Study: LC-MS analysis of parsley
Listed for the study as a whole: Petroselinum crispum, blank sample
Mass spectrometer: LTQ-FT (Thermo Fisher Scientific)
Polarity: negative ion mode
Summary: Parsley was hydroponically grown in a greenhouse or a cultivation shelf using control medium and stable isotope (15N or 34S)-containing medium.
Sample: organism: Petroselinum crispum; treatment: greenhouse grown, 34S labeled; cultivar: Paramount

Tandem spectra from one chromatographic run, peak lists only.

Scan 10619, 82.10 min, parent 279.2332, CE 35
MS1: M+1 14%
mz:207.1630 ab:51; mz:235.2683 ab:63; mz:237.1397 ab:41; mz:251.9201 ab:51; mz:259.3053 ab:130; mz:261.2378 ab:1000; mz:263.1233 ab:121

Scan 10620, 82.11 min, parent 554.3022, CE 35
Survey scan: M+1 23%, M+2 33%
mz:504.4060 ab:1000; mz:535.8082 ab:93

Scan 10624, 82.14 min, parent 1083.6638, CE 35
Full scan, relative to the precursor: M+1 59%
mz:704.5293 ab:246; mz:769.6951 ab:246; mz:804.9823 ab:465; mz:816.9470 ab:282; mz:823.4878 ab:375; mz:951.7582 ab:312; mz:960.9387 ab:210; mz:980.9985 ab:483; mz:1009.4125 ab:967; mz:1038.7349 ab:173;
mz:1039.5599 ab:309; mz:1065.6746 ab:247; mz:1066.5494 ab:1000; mz:1067.2261 ab:230

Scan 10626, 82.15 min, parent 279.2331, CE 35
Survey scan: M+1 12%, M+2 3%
mz:235.2220 ab:149; mz:243.2646 ab:47; mz:251.2478 ab:59; mz:261.2889 ab:1000; mz:263.1598 ab:175; mz:264.1479 ab:48

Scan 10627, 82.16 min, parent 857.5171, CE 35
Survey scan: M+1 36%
mz:241.0739 ab:137; mz:279.2518 ab:779; mz:297.2505 ab:112; mz:415.3197 ab:407; mz:495.4710 ab:52; mz:576.5033 ab:81; mz:577.2408 ab:1000; mz:578.6168 ab:61; mz:595.1333 ab:99; mz:811.1641 ab:40;
mz:813.2077 ab:60

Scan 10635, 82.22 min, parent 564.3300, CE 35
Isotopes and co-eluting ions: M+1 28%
mz:504.3022 ab:1000

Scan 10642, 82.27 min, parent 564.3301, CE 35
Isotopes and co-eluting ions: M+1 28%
mz:504.2854 ab:1000; mz:505.3008 ab:97

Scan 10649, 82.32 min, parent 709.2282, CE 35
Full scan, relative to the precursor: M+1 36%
mz:279.2639 ab:835; mz:447.3790 ab:146; mz:456.1425 ab:58; mz:471.2147 ab:1000; mz:514.5287 ab:54; mz:515.2014 ab:697; mz:691.4217 ab:125

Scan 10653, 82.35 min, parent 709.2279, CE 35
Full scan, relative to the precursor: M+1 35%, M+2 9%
mz:279.2941 ab:571; mz:447.3378 ab:93; mz:471.2543 ab:1000; mz:514.4545 ab:48; mz:515.1347 ab:585; mz:691.4023 ab:115

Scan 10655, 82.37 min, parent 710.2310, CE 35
mz:279.2241 ab:1000; mz:447.3168 ab:139; mz:471.2255 ab:648; mz:472.3176 ab:217; mz:515.0907 ab:500; mz:516.1454 ab:116; mz:691.3312 ab:203; mz:692.4896 ab:49

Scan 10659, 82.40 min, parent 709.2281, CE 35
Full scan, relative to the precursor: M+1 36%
mz:279.2976 ab:529; mz:447.2607 ab:81; mz:471.1913 ab:1000; mz:515.0275 ab:632; mz:691.4796 ab:45

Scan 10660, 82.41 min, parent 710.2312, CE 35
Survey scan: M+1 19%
mz:279.2744 ab:1000; mz:280.2567 ab:131; mz:447.3175 ab:97; mz:471.2236 ab:710; mz:472.2823 ab:179; mz:514.9979 ab:572; mz:516.0570 ab:115; mz:691.3926 ab:107

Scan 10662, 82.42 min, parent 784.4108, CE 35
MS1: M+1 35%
mz:236.1620 ab:325; mz:249.3038 ab:372; mz:253.0886 ab:55; mz:272.1406 ab:46; mz:454.2697 ab:208; mz:508.3861 ab:82; mz:516.2187 ab:161; mz:696.9663 ab:66; mz:697.5717 ab:92; mz:724.2003 ab:50;
mz:738.1951 ab:44; mz:748.3975 ab:1000; mz:749.2105 ab:61; mz:766.2164 ab:72

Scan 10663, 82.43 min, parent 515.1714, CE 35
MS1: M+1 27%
mz:193.0350 ab:578; mz:253.1599 ab:86; mz:278.2744 ab:349; mz:279.2556 ab:68; mz:313.2159 ab:40; mz:321.2793 ab:41; mz:334.9526 ab:46; mz:433.2100 ab:146; mz:455.5555 ab:50; mz:469.4493 ab:100;
mz:471.2970 ab:1000; mz:483.3407 ab:78; mz:497.3950 ab:109

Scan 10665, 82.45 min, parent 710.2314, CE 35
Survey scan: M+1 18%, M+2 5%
mz:279.2372 ab:1000; mz:447.3784 ab:144; mz:471.2000 ab:572; mz:472.2351 ab:134; mz:514.4599 ab:85; mz:515.1094 ab:527; mz:516.2256 ab:114; mz:691.3936 ab:65

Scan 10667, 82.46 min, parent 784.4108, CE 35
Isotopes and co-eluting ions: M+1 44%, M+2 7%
mz:236.1028 ab:366; mz:249.2970 ab:250; mz:454.1230 ab:155; mz:472.2185 ab:41; mz:508.2164 ab:140; mz:516.3701 ab:95; mz:552.3089 ab:60; mz:748.4995 ab:1000; mz:749.6611 ab:52; mz:766.4716 ab:47

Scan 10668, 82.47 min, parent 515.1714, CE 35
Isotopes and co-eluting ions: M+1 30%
mz:193.0604 ab:316; mz:277.1605 ab:251; mz:278.2643 ab:323; mz:279.3330 ab:102; mz:307.1212 ab:46; mz:455.1500 ab:71; mz:456.2653 ab:117; mz:469.2702 ab:64; mz:470.5587 ab:68; mz:471.2529 ab:1000;
mz:483.2771 ab:103; mz:495.0928 ab:69; mz:496.4533 ab:50; mz:497.3337 ab:204

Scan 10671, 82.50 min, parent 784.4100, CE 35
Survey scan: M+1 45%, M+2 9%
mz:236.2150 ab:529; mz:249.1602 ab:474; mz:250.2095 ab:73; mz:253.1566 ab:96; mz:280.2788 ab:40; mz:454.2522 ab:316; mz:508.3438 ab:108; mz:516.2935 ab:173; mz:697.4056 ab:110; mz:740.4905 ab:112;
mz:748.3950 ab:1000; mz:766.0448 ab:45; mz:766.8549 ab:54

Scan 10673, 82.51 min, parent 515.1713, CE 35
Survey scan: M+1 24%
mz:193.0957 ab:517; mz:277.1560 ab:143; mz:278.3104 ab:186; mz:279.2780 ab:63; mz:438.2911 ab:54; mz:447.1078 ab:55; mz:455.2148 ab:82; mz:456.4462 ab:189; mz:469.1320 ab:63; mz:471.3228 ab:1000;
mz:478.9816 ab:62; mz:483.2014 ab:212; mz:496.5877 ab:119; mz:497.4343 ab:93

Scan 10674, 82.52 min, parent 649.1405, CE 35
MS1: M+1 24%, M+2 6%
mz:563.4780 ab:47; mz:564.2462 ab:52; mz:589.1362 ab:77; mz:603.4145 ab:101; mz:605.1375 ab:1000; mz:630.3911 ab:45; mz:631.3953 ab:77

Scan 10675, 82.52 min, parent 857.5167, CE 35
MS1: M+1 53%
mz:267.0689 ab:48; mz:279.2092 ab:1000; mz:297.2289 ab:71; mz:415.2139 ab:537; mz:424.9612 ab:64; mz:576.3661 ab:79; mz:577.3812 ab:969; mz:595.3524 ab:131; mz:597.4194 ab:41; mz:765.4843 ab:46;
mz:811.2167 ab:71; mz:813.1778 ab:141

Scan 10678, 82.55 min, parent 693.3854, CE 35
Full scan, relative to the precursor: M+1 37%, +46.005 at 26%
mz:207.1236 ab:97; mz:225.1958 ab:613; mz:249.2495 ab:90; mz:253.1686 ab:96; mz:277.2165 ab:229; mz:413.1955 ab:44; mz:415.3367 ab:131; mz:431.2261 ab:90; mz:433.2964 ab:106; mz:443.2877 ab:559;
mz:461.3018 ab:1000; mz:649.1674 ab:52; mz:675.4487 ab:358

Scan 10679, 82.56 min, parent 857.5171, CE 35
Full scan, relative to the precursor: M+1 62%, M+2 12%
mz:241.0565 ab:59; mz:279.3133 ab:623; mz:280.2520 ab:42; mz:297.1528 ab:77; mz:415.1088 ab:477; mz:577.3118 ab:1000; mz:578.8353 ab:78; mz:595.2586 ab:284; mz:810.4515 ab:122; mz:811.2473 ab:41

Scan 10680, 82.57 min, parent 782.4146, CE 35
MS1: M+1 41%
mz:236.2777 ab:442; mz:249.2167 ab:417; mz:270.1349 ab:51; mz:280.0180 ab:50; mz:498.5861 ab:53; mz:506.3672 ab:63; mz:516.2305 ab:141; mz:680.0510 ab:52; mz:695.6746 ab:61; mz:717.2452 ab:67;
mz:736.4604 ab:105; mz:748.4719 ab:1000; mz:754.5040 ab:56; mz:764.4106 ab:126

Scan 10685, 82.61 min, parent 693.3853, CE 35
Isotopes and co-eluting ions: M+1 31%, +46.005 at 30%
mz:207.1538 ab:96; mz:225.0687 ab:399; mz:249.2460 ab:133; mz:277.3074 ab:92; mz:279.3379 ab:46; mz:413.2982 ab:118; mz:415.3447 ab:79; mz:443.2584 ab:390; mz:461.2731 ab:1000; mz:647.0640 ab:48;
mz:675.3331 ab:179

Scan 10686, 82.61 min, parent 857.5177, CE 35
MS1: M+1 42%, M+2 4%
mz:241.0632 ab:125; mz:279.3090 ab:900; mz:297.0648 ab:94; mz:415.2689 ab:642; mz:577.1945 ab:1000; mz:595.4385 ab:203

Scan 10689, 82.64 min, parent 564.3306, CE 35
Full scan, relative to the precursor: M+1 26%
mz:269.0928 ab:41; mz:504.2873 ab:1000

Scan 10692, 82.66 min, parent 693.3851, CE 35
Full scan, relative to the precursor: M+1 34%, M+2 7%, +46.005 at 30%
mz:207.1959 ab:60; mz:225.1916 ab:560; mz:249.2694 ab:89; mz:253.1270 ab:56; mz:277.3248 ab:78; mz:413.2143 ab:84; mz:415.2000 ab:41; mz:431.2294 ab:42; mz:443.2527 ab:451; mz:461.2508 ab:1000;
mz:675.3893 ab:90

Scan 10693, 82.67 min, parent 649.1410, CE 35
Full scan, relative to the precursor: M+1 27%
mz:605.2241 ab:1000; mz:630.6826 ab:53; mz:631.7155 ab:54

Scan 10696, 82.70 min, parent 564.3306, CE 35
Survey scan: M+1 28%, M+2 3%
mz:270.0969 ab:48; mz:504.2739 ab:1000

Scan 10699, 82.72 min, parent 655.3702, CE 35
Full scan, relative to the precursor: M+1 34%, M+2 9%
mz:187.0775 ab:48; mz:249.2422 ab:92; mz:405.2388 ab:218; mz:423.2226 ab:1000; mz:609.1461 ab:41; mz:637.3420 ab:45

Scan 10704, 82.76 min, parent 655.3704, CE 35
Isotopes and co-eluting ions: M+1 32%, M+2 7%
mz:187.2349 ab:60; mz:249.1947 ab:89; mz:405.2302 ab:271; mz:423.3167 ab:1000; mz:637.3555 ab:59

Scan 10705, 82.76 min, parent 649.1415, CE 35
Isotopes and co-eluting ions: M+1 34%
mz:603.0497 ab:52; mz:604.6675 ab:175; mz:605.2987 ab:1000; mz:612.3317 ab:43; mz:630.2756 ab:53

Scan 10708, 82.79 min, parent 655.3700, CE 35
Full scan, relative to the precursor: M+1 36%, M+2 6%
mz:187.1197 ab:57; mz:249.2704 ab:71; mz:405.2863 ab:227; mz:423.2183 ab:1000; mz:637.3211 ab:43

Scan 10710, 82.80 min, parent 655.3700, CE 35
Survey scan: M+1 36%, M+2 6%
mz:187.2321 ab:48; mz:249.2775 ab:93; mz:405.2446 ab:252; mz:406.2432 ab:151; mz:423.2379 ab:1000; mz:424.2654 ab:494

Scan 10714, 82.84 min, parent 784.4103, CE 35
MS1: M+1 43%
mz:236.1590 ab:432; mz:249.2869 ab:324; mz:439.1908 ab:41; mz:454.2649 ab:493; mz:516.3233 ab:101; mz:697.1420 ab:90; mz:724.5005 ab:67; mz:736.3987 ab:64; mz:748.4385 ab:1000; mz:749.5764 ab:88;
mz:750.4793 ab:65

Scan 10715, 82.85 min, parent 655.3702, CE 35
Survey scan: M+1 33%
mz:187.1716 ab:43; mz:249.2991 ab:87; mz:405.2905 ab:233; mz:406.2807 ab:121; mz:423.2437 ab:1000; mz:424.3589 ab:547

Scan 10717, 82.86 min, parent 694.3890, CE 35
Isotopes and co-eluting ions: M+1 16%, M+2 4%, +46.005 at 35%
mz:207.0650 ab:40; mz:225.1738 ab:413; mz:226.2425 ab:53; mz:249.2069 ab:169; mz:253.0410 ab:56; mz:277.2487 ab:77; mz:413.2185 ab:89; mz:415.2263 ab:81; mz:431.1513 ab:70; mz:443.2024 ab:475;
mz:444.3984 ab:176; mz:461.2332 ab:1000; mz:462.3147 ab:291; mz:676.4512 ab:84

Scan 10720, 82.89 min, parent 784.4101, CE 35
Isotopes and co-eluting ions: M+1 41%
mz:233.9923 ab:53; mz:236.1019 ab:400; mz:249.2996 ab:240; mz:252.9737 ab:42; mz:454.1947 ab:614; mz:498.3101 ab:68; mz:516.3584 ab:82; mz:697.2803 ab:79; mz:724.4285 ab:41; mz:748.4913 ab:1000;
mz:750.6103 ab:107

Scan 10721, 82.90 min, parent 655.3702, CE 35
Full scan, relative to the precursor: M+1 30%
mz:249.2749 ab:76; mz:261.2194 ab:41; mz:405.2740 ab:249; mz:406.3210 ab:87; mz:423.2590 ab:1000; mz:424.3362 ab:506

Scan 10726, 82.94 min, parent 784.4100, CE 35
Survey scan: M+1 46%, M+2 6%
mz:236.1433 ab:523; mz:249.2294 ab:307; mz:253.1704 ab:54; mz:454.2042 ab:836; mz:471.9897 ab:50; mz:498.1802 ab:59; mz:508.3817 ab:97; mz:516.2433 ab:151; mz:697.5590 ab:174; mz:748.4626 ab:1000;
mz:749.5490 ab:85; mz:766.3073 ab:83

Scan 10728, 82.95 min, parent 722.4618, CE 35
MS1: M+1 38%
mz:662.5295 ab:1000; mz:676.4351 ab:117

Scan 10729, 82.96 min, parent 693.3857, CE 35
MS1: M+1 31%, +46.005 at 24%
mz:207.1965 ab:80; mz:225.1216 ab:573; mz:226.1534 ab:135; mz:249.2827 ab:116; mz:277.2671 ab:105; mz:279.3209 ab:95; mz:413.3643 ab:118; mz:415.1747 ab:106; mz:431.3398 ab:98; mz:443.2313 ab:611;
mz:444.2501 ab:127; mz:461.1697 ab:1000; mz:462.3069 ab:305; mz:676.1483 ab:154

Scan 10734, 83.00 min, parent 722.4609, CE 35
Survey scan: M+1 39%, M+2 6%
mz:662.4222 ab:1000; mz:676.5767 ab:73

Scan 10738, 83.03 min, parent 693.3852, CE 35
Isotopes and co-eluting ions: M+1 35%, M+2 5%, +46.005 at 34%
mz:207.1328 ab:88; mz:225.0805 ab:526; mz:249.2014 ab:128; mz:253.0115 ab:43; mz:279.2973 ab:70; mz:413.2872 ab:129; mz:415.1422 ab:73; mz:443.3084 ab:465; mz:457.2176 ab:43; mz:461.2047 ab:1000;
mz:649.5703 ab:68; mz:675.3142 ab:284

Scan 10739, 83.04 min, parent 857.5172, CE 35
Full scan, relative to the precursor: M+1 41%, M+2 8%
mz:241.0205 ab:137; mz:277.2409 ab:41; mz:279.2558 ab:717; mz:296.9919 ab:70; mz:315.1208 ab:67; mz:415.2338 ab:382; mz:525.3209 ab:44; mz:577.2916 ab:1000; mz:579.3943 ab:73; mz:595.4029 ab:286;
mz:811.4645 ab:55

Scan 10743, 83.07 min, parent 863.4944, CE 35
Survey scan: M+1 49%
mz:294.2191 ab:143; mz:522.2104 ab:137; mz:656.4584 ab:683; mz:675.6590 ab:263; mz:695.3705 ab:114; mz:731.3176 ab:119; mz:801.1920 ab:117; mz:805.5950 ab:121; mz:816.2161 ab:262; mz:816.9518 ab:160;
mz:817.5557 ab:454; mz:819.4449 ab:151; mz:827.4971 ab:274; mz:845.3348 ab:1000

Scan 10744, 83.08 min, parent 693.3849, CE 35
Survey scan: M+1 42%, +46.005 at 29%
mz:207.1468 ab:89; mz:225.1907 ab:561; mz:249.2303 ab:114; mz:253.1617 ab:54; mz:277.2598 ab:118; mz:413.2534 ab:93; mz:415.2252 ab:95; mz:443.1990 ab:450; mz:457.3857 ab:47; mz:461.3055 ab:1000;
mz:675.3525 ab:425

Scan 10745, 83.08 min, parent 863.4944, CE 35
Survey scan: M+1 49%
mz:380.2171 ab:179; mz:446.3111 ab:256; mz:454.3506 ab:393; mz:511.4718 ab:458; mz:513.2556 ab:305; mz:537.4973 ab:200; mz:607.4608 ab:199; mz:609.6011 ab:234; mz:685.7499 ab:172; mz:694.7473 ab:228;
mz:762.2426 ab:239; mz:818.5155 ab:270; mz:828.3434 ab:1000; mz:846.3750 ab:185

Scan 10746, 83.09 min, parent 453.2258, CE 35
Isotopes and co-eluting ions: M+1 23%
mz:145.0638 ab:475; mz:163.0507 ab:99; mz:289.3003 ab:248; mz:305.2231 ab:54; mz:307.3172 ab:399; mz:333.2150 ab:147; mz:407.4479 ab:71; mz:409.3093 ab:1000; mz:435.4327 ab:47

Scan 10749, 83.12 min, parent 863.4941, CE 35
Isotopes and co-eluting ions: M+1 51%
mz:432.2294 ab:634; mz:451.2394 ab:369; mz:486.9831 ab:437; mz:612.6356 ab:441; mz:655.1614 ab:400; mz:718.4378 ab:896; mz:762.3058 ab:551; mz:793.8574 ab:560; mz:795.4667 ab:445; mz:796.3350 ab:492;
mz:818.4452 ab:1000; mz:826.3610 ab:486; mz:828.3918 ab:460; mz:846.0710 ab:813

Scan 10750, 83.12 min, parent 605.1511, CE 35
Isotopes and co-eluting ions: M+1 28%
mz:269.0556 ab:1000; mz:311.0862 ab:55; mz:443.0753 ab:74; mz:473.2526 ab:371; mz:545.3229 ab:426; mz:563.1984 ab:719

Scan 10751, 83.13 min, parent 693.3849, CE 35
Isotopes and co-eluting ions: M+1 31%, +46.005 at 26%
mz:207.1330 ab:103; mz:225.0823 ab:510; mz:249.2254 ab:105; mz:253.1030 ab:54; mz:277.2603 ab:125; mz:279.2935 ab:124; mz:299.1619 ab:44; mz:413.3698 ab:170; mz:415.2404 ab:58; mz:431.3114 ab:44;
mz:443.2770 ab:391; mz:461.2238 ab:1000; mz:675.3183 ab:374

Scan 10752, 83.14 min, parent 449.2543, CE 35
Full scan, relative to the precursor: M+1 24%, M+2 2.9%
mz:280.3243 ab:43; mz:431.3764 ab:1000

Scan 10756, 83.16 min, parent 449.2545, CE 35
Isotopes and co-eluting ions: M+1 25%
mz:281.2640 ab:650; mz:431.2943 ab:1000

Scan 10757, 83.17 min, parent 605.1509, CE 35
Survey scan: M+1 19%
mz:269.1060 ab:1000; mz:443.1558 ab:47; mz:473.1396 ab:295; mz:545.2181 ab:332; mz:563.2053 ab:672

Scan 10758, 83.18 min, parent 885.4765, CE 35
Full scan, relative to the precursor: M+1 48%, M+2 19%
mz:453.2585 ab:1000

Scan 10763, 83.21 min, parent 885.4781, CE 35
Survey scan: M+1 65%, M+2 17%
mz:453.2924 ab:1000

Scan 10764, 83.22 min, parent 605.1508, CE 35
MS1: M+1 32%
mz:269.0414 ab:1000; mz:443.1585 ab:48; mz:473.1703 ab:374; mz:545.2491 ab:306; mz:563.1803 ab:658

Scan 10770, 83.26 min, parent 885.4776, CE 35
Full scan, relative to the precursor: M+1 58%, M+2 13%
mz:453.2371 ab:1000

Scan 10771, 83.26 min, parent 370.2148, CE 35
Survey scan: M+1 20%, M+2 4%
mz:149.0814 ab:123; mz:202.2219 ab:118; mz:216.2426 ab:123; mz:219.2053 ab:140; mz:220.2021 ab:151; mz:227.1037 ab:124; mz:228.2005 ab:498; mz:255.1072 ab:83; mz:256.9930 ab:95; mz:285.2903 ab:119;
mz:342.3013 ab:449; mz:351.2097 ab:167; mz:352.3268 ab:1000; mz:355.3156 ab:187

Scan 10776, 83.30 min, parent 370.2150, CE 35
mz:149.0679 ab:146; mz:202.0107 ab:367; mz:203.1109 ab:103; mz:205.2095 ab:141; mz:219.1945 ab:195; mz:220.1740 ab:164; mz:227.1793 ab:120; mz:228.1892 ab:591; mz:255.2018 ab:172; mz:257.1693 ab:99;
mz:342.3523 ab:431; mz:351.2157 ab:241; mz:352.2780 ab:1000; mz:355.1589 ab:132

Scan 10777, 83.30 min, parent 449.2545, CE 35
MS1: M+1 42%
mz:281.2759 ab:1000; mz:421.0077 ab:61; mz:431.3612 ab:692

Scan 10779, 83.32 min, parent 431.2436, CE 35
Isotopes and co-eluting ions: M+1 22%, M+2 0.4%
mz:144.9729 ab:1000; mz:145.9871 ab:41; mz:163.0488 ab:43; mz:285.2092 ab:67

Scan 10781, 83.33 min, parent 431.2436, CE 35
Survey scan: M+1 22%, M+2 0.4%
mz:144.9924 ab:1000; mz:145.9595 ab:630; mz:147.0654 ab:59; mz:163.0777 ab:47; mz:285.2600 ab:43; mz:286.3078 ab:76

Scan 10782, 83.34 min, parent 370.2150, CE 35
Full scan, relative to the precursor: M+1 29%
mz:149.0900 ab:138; mz:202.2202 ab:273; mz:205.1307 ab:202; mz:219.2257 ab:142; mz:220.1277 ab:136; mz:227.0855 ab:139; mz:228.2249 ab:561; mz:229.1226 ab:88; mz:255.2294 ab:114; mz:285.2380 ab:90;
mz:342.1931 ab:295; mz:351.3351 ab:289; mz:352.2585 ab:1000; mz:355.3112 ab:175

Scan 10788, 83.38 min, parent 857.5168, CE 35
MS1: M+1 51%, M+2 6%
mz:241.1574 ab:80; mz:279.2605 ab:823; mz:280.9104 ab:59; mz:297.0585 ab:120; mz:339.4046 ab:56; mz:415.2886 ab:540; mz:424.1857 ab:115; mz:425.2414 ab:112; mz:485.2411 ab:52; mz:577.3220 ab:1000;
mz:595.4001 ab:295; mz:711.5201 ab:75; mz:811.2991 ab:73; mz:839.4263 ab:120

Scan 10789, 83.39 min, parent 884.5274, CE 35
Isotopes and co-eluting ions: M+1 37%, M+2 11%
mz:378.3141 ab:656; mz:517.2357 ab:1000; mz:539.1054 ab:446; mz:553.5363 ab:497; mz:563.2505 ab:320; mz:606.2137 ab:445; mz:624.2349 ab:382; mz:644.6003 ab:636; mz:770.3823 ab:391; mz:779.2281 ab:636;
mz:782.7751 ab:468; mz:806.2997 ab:959; mz:808.7783 ab:404; mz:837.9689 ab:495

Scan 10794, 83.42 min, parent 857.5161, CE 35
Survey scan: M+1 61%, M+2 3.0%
mz:240.9293 ab:113; mz:279.3455 ab:993; mz:297.1067 ab:93; mz:340.2272 ab:65; mz:415.3276 ab:560; mz:424.1992 ab:89; mz:485.3353 ab:93; mz:486.2344 ab:68; mz:576.7297 ab:264; mz:577.3452 ab:1000;
mz:579.5308 ab:65; mz:595.2990 ab:342; mz:711.4373 ab:93; mz:797.0065 ab:64

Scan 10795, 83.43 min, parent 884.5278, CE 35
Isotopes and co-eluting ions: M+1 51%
mz:375.1782 ab:429; mz:624.3026 ab:262; mz:630.0901 ab:720; mz:704.7582 ab:720; mz:732.4989 ab:341; mz:816.1187 ab:572; mz:824.3965 ab:443; mz:829.7453 ab:237; mz:837.7991 ab:351; mz:840.3524 ab:1000;
mz:856.8664 ab:727; mz:866.3429 ab:550

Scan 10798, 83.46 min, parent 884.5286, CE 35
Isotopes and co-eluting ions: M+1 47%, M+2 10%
mz:349.4261 ab:326; mz:388.0681 ab:311; mz:592.3862 ab:407; mz:625.3666 ab:364; mz:703.6197 ab:407; mz:772.6026 ab:311; mz:783.3765 ab:342; mz:786.6813 ab:355; mz:810.7285 ab:1000; mz:838.7209 ab:974;
mz:840.6617 ab:860; mz:841.7253 ab:420; mz:860.4585 ab:931; mz:865.9524 ab:297

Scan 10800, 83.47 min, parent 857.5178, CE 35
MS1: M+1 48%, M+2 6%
mz:241.0724 ab:118; mz:279.2152 ab:622; mz:297.1322 ab:156; mz:315.2513 ab:68; mz:414.7193 ab:48; mz:415.3897 ab:611; mz:575.3262 ab:59; mz:577.3046 ab:1000; mz:579.3171 ab:63; mz:595.3704 ab:306;
mz:711.4398 ab:71; mz:813.7328 ab:52

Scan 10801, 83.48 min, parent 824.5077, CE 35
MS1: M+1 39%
mz:453.3666 ab:94; mz:493.8911 ab:145; mz:564.5065 ab:176; mz:694.0115 ab:123; mz:720.3214 ab:272; mz:721.4456 ab:104; mz:763.3558 ab:133; mz:764.5196 ab:1000; mz:770.2042 ab:181; mz:776.1231 ab:147;
mz:778.1837 ab:134; mz:793.3179 ab:88; mz:804.9971 ab:134; mz:806.2560 ab:444

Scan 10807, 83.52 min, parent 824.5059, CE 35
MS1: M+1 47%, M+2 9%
mz:282.3046 ab:145; mz:440.2537 ab:170; mz:476.1783 ab:426; mz:494.4050 ab:113; mz:540.0414 ab:156; mz:652.4384 ab:117; mz:712.6992 ab:166; mz:751.9266 ab:140; mz:763.3428 ab:128; mz:764.4906 ab:1000;
mz:778.3595 ab:156; mz:786.4150 ab:146; mz:788.5406 ab:130; mz:806.6503 ab:224

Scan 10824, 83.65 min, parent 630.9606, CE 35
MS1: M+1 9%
mz:219.1166 ab:135; mz:280.9344 ab:1000; mz:331.0425 ab:310; mz:381.0680 ab:121; mz:415.4506 ab:65; mz:424.7356 ab:141; mz:431.1652 ab:182; mz:469.3277 ab:83; mz:481.1193 ab:249; mz:488.7098 ab:68;
mz:498.0618 ab:63; mz:584.4794 ab:94; mz:587.3321 ab:107; mz:599.0794 ab:76

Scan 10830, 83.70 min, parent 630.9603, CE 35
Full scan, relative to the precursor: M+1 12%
mz:281.1176 ab:821; mz:319.0653 ab:162; mz:331.1979 ab:703; mz:369.0075 ab:334; mz:381.1194 ab:1000; mz:431.0306 ab:206; mz:445.1392 ab:140; mz:474.7330 ab:342; mz:557.0332 ab:239; mz:568.6026 ab:188;
mz:581.4565 ab:137; mz:587.1750 ab:225; mz:599.4616 ab:182; mz:613.2679 ab:296

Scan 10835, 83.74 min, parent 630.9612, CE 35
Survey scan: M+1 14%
mz:280.9693 ab:1000; mz:319.0822 ab:241; mz:319.9884 ab:114; mz:331.1083 ab:884; mz:381.0832 ab:928; mz:382.1332 ab:156; mz:431.0865 ab:521; mz:481.1429 ab:154; mz:504.5765 ab:102; mz:540.4238 ab:109;
mz:584.3997 ab:152; mz:608.6454 ab:209; mz:610.8339 ab:179; mz:612.3833 ab:310

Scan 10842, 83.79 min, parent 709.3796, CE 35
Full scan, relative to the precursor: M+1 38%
mz:249.2857 ab:184; mz:279.3321 ab:1000; mz:447.1870 ab:112; mz:459.2294 ab:123; mz:477.1604 ab:341; mz:691.4664 ab:188

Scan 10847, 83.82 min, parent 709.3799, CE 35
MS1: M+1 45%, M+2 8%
mz:241.1427 ab:56; mz:249.2590 ab:163; mz:253.1047 ab:61; mz:279.2356 ab:1000; mz:447.3873 ab:76; mz:459.2620 ab:146; mz:477.2951 ab:442; mz:691.5280 ab:268

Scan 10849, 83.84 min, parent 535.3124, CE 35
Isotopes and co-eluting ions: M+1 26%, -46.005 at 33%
mz:253.2002 ab:518; mz:300.2698 ab:46; mz:489.1351 ab:1000; mz:517.0892 ab:63

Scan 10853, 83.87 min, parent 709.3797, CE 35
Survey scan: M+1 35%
mz:241.0899 ab:46; mz:253.1152 ab:79; mz:279.3050 ab:1000; mz:447.3763 ab:138; mz:459.3788 ab:148; mz:477.3073 ab:368; mz:547.3422 ab:45; mz:691.4765 ab:264

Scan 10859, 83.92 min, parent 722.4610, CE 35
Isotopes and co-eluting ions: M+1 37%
mz:662.3831 ab:1000; mz:676.4962 ab:119

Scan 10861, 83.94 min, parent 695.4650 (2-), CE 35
mz:279.3086 ab:479; mz:415.1876 ab:374; mz:433.3364 ab:125; mz:441.4462 ab:149; mz:463.0284 ab:56; mz:631.0362 ab:1000; mz:677.4069 ab:146

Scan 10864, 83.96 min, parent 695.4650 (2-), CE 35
mz:279.2366 ab:414; mz:414.6126 ab:73; mz:415.2783 ab:419; mz:433.3611 ab:141; mz:441.3578 ab:113; mz:463.4041 ab:82; mz:631.0823 ab:1000; mz:677.4992 ab:107

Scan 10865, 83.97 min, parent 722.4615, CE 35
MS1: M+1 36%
mz:255.3103 ab:49; mz:662.4070 ab:1000; mz:676.3847 ab:151

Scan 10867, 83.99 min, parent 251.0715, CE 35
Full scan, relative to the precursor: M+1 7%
mz:105.0688 ab:110; mz:163.1837 ab:75; mz:171.0665 ab:81; mz:179.1006 ab:72; mz:207.1237 ab:792; mz:208.1629 ab:323; mz:209.0320 ab:252; mz:215.0674 ab:116; mz:219.1536 ab:48; mz:219.8582 ab:105;
mz:221.9564 ab:325; mz:223.0680 ab:1000; mz:232.9673 ab:357; mz:235.0563 ab:259

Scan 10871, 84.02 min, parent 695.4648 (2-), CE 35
mz:279.2813 ab:407; mz:415.2951 ab:337; mz:433.3472 ab:144; mz:441.2993 ab:141; mz:462.7563 ab:44; mz:463.3887 ab:52; mz:630.9288 ab:1000; mz:677.4459 ab:105

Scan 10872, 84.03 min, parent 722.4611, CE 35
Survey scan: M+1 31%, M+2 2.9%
mz:255.1937 ab:54; mz:662.4212 ab:1000; mz:676.4485 ab:90

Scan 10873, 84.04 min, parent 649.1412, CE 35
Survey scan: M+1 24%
mz:564.4088 ab:45; mz:603.1628 ab:58; mz:604.0440 ab:60; mz:605.2623 ab:1000; mz:609.8121 ab:44; mz:630.4036 ab:40; mz:631.3638 ab:70

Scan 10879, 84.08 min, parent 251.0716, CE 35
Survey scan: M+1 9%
mz:85.1187 ab:145; mz:179.9350 ab:221; mz:205.1896 ab:86; mz:206.2424 ab:80; mz:207.1847 ab:1000; mz:208.2118 ab:69; mz:209.2192 ab:153; mz:209.9495 ab:81; mz:221.0479 ab:67; mz:222.0471 ab:289;
mz:223.1104 ab:489; mz:224.0767 ab:94; mz:233.2372 ab:367; mz:235.2809 ab:231

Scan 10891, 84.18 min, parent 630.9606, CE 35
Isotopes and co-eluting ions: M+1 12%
mz:281.1499 ab:1000; mz:331.0964 ab:484; mz:369.0167 ab:443; mz:381.0805 ab:457; mz:405.3677 ab:206; mz:431.2119 ab:646; mz:468.5566 ab:164; mz:481.1492 ab:264; mz:538.5198 ab:167; mz:563.2443 ab:311;
mz:584.8068 ab:224; mz:587.5061 ab:182; mz:612.2826 ab:338; mz:613.5592 ab:405
